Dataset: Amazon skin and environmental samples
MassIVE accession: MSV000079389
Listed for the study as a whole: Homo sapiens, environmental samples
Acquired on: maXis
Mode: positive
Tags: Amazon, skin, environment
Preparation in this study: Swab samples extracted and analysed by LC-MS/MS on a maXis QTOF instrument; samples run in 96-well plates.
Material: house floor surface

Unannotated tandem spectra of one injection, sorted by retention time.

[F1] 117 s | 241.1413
strong (>30%): 241.1401
medium (5-30%): 99.0443 99.0785 123.8324 143.1029 163.0471 169.0870 169.1191 172.1081 182.1324 183.1050 186.9695 189.1260 208.0831 222.1002 223.0078 223.1296 232.0580

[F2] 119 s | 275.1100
strong (>30%): 275.1109
medium (5-30%): 87.0423 101.0953 105.0717 109.0666 137.0595 142.0572 155.1090 187.0621 199.1447 207.0320 213.0278 225.1029 228.9733 241.1124 249.0801 259.1130 273.1521

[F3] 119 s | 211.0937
strong (>30%): 99.0439 211.0928
medium (5-30%): 95.0503 96.0895 99.0785 123.1211 143.0708 145.1147 148.0478 153.1664 157.0189 169.0779 171.1029 188.0286 192.0795 193.0760 195.0992 203.1117

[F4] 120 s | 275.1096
strong (>30%): 275.1098
medium (5-30%): 89.0571 91.0551 99.0805 102.0511 145.0706 147.1180 154.0659 155.0719 161.0529 164.1508 169.0882 186.1089 214.9939 217.1057 239.1591 254.1606 259.1227

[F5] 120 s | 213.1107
strong (>30%): 109.0632 121.0999 125.0601 130.0842 131.0907 135.0790 144.0404 167.1051 168.0686 169.0830 177.1656 179.1133 180.0324 195.0988 197.1158 202.0365 213.1077
medium (5-30%): 137.0618

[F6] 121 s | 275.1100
strong (>30%): 275.1097
medium (5-30%): 95.0477 95.0904 96.0602 99.0433 114.0599 121.0649 127.0814 141.0921 149.1020 160.0755 198.0688 217.1053 220.0990 223.1267 233.0071 238.1150 241.1062

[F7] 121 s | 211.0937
strong (>30%): 95.0485 105.0350 107.0495 125.9868 133.0258 135.0759 148.0551 149.0340 151.0777 157.1036 162.0739 168.0325 169.0831 175.1132 183.0997 186.9860 195.0446 211.0965

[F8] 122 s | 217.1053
strong (>30%): 121.0649 139.0732 141.0857 147.0553 148.9903 153.0927 155.0699 157.0862 165.0943 173.0758 175.0418 181.0814 183.1002 198.1416 199.1026 200.1695 201.1104 217.1041

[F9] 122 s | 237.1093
strong (>30%): 109.1019 111.0480 179.1064 203.0806 211.0476 219.0477 237.1075
medium (5-30%): 85.1039 89.0609 93.0695 111.0815 144.1000 186.0492 205.0487 211.1169 215.0493 219.0967 233.0431

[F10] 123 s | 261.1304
strong (>30%): 261.1282
medium (5-30%): 87.0430 97.0645 105.0697 123.1168 133.0969 137.0177 143.1066 178.9883 189.0196 199.0478 204.0224 205.0459 209.1573 219.1563 225.1463 226.0795 243.1729

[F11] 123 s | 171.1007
strong (>30%): 138.0459 171.0986
medium (5-30%): 81.0683 94.0715 95.0846 99.0480 106.0727 107.0825 109.0999 111.0627 111.0816 112.0770 125.9856 130.1205 141.0662 153.0899 155.0323 155.1041

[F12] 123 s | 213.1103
strong (>30%): 119.0869 131.0862 135.0805 137.0922 143.9983 151.0529 153.0859 154.0635 167.1064 196.1002 213.1104
medium (5-30%): 93.0714 107.0835 134.0183 150.1018 167.0676 177.1392 193.1640

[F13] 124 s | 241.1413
strong (>30%): 207.1046 223.0898 223.1276 225.1481 241.1401
medium (5-30%): 97.0664 99.0430 126.9515 127.0747 129.0500 138.0926 140.0503 185.1230 201.1807 208.0546 232.0916 233.0709 239.0978

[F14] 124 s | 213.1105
strong (>30%): 85.0690 98.0325 107.0838 125.0590 149.0947 153.0916 167.0667 171.0379 195.1007 196.1374 213.1105
medium (5-30%): 110.9747 111.0836 119.0847 133.1006 138.0622 139.1084 194.0796

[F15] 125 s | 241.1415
strong (>30%): 241.1392
medium (5-30%): 95.0480 107.0853 117.0540 125.0975 131.0874 141.0921 159.1186 165.0972 181.0470 183.0616 187.1088 195.1418 204.1558 207.1369 213.1120 223.1021 223.1353

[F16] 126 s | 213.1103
strong (>30%): 169.0872 195.1375 197.1134 213.1116
medium (5-30%): 95.0846 107.0866 109.1019 113.0599 130.0857 131.9388 135.0846 136.0860 139.0428 163.0396 168.1743 180.0565 184.0729 199.0634

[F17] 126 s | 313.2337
strong (>30%): 313.2334
medium (5-30%): 95.0846 114.0960 149.0510 152.0466 182.0628 185.0986 191.0889 213.0598 255.2394 256.2600 277.2319 295.1497 298.2005 302.0546 309.2004 311.1051 311.1452

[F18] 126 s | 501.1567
strong (>30%): 501.1585
medium (5-30%): 137.0566 191.1438 224.0980 225.1069 241.1072 259.1151 267.1194 267.1545 269.1339 285.1518 297.1368 299.1007 299.1436 301.1325 325.1608 411.1309 499.1917

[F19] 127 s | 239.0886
strong (>30%): 239.0887
medium (5-30%): 82.0684 95.0496 119.0825 123.1189 153.0533 153.0915 162.0282 180.1071 181.0862 198.0688 216.0562 218.0920 219.1149 222.1862 223.0923 223.1363 230.1088

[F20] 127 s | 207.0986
strong (>30%): 142.0921 207.0989
medium (5-30%): 107.0865 111.0785 122.1040 124.0837 127.1127 134.0435 147.1194 149.0595 151.1139 154.0732 167.0006 174.0699 177.0544 177.0901 178.0673 186.0681

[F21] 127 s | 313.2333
strong (>30%): 313.2357
medium (5-30%): 129.0759 133.1014 156.0115 169.0546 176.0875 195.0640 209.1169 218.1037 237.1005 259.1739 274.0795 294.2176 295.1219 295.1869 296.1440 297.1479 311.1527

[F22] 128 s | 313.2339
strong (>30%): 313.2353
medium (5-30%): 95.0845 114.0917 171.0977 181.0930 183.0985 190.0843 233.1558 234.1252 235.0814 237.1312 267.0390 279.1336 285.1427 293.6961 294.1780 311.1484 311.1997

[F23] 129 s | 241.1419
strong (>30%): 241.1399
medium (5-30%): 113.0958 123.0783 125.0945 132.1078 141.0886 165.0614 167.1048 169.0313 173.1295 182.0923 205.1218 207.1380 215.1046 221.1236 222.1477 223.1329 225.1089

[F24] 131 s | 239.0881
strong (>30%): 239.0867
medium (5-30%): 84.0944 92.0595 99.0409 101.0594 109.0666 111.0794 112.9901 113.0606 133.1060 137.0618 141.0945 151.0773 165.0844 172.1030 210.0552 221.0831 230.1148

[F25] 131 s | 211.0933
strong (>30%): 95.0871 98.0600 125.9833 149.0251 153.0897 155.0545 167.1086 174.1433 181.0769 183.1535 193.0801 193.1250 193.1630 195.1021 209.1514 211.0952
medium (5-30%): 87.0442 99.0453

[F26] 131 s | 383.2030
strong (>30%): 183.0976 223.0937
medium (5-30%): 161.0983 167.1137 171.0743 179.0255 189.1070 195.0964 211.0954 221.0764 225.1122 227.0918 228.0866 267.0715 269.0748 314.1598 381.1919 383.2042

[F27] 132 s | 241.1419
strong (>30%): 207.1385 241.1413
medium (5-30%): 99.0450 101.0623 109.0397 109.0696 121.1022 123.0771 125.0657 127.0680 143.1090 149.1056 149.1385 153.0878 181.0866 205.1236 224.1340 225.1475

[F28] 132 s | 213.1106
strong (>30%): 99.0492 125.9879 133.1015 135.0467 149.0987 150.0309 167.0722 172.1057 176.1167 177.0947 179.1134 180.0752 182.0736 183.0783 192.0623 195.1009 197.0784 213.1084

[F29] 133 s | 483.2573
strong (>30%): 223.0927 225.1125 241.1458 251.1236 267.1218 267.1553 281.1388 283.1505
medium (5-30%): 205.0790 207.1022 225.0712 241.1002 281.0910 283.1135 284.1531 285.1671 295.1156 297.1283

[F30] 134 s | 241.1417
strong (>30%): 165.0916 241.1412
medium (5-30%): 135.0813 137.0945 154.1029 158.9957 161.1312 167.1215 177.1288 179.0681 183.0863 197.0517 207.1036 211.0419 223.0896 223.1305 225.1447 239.0854
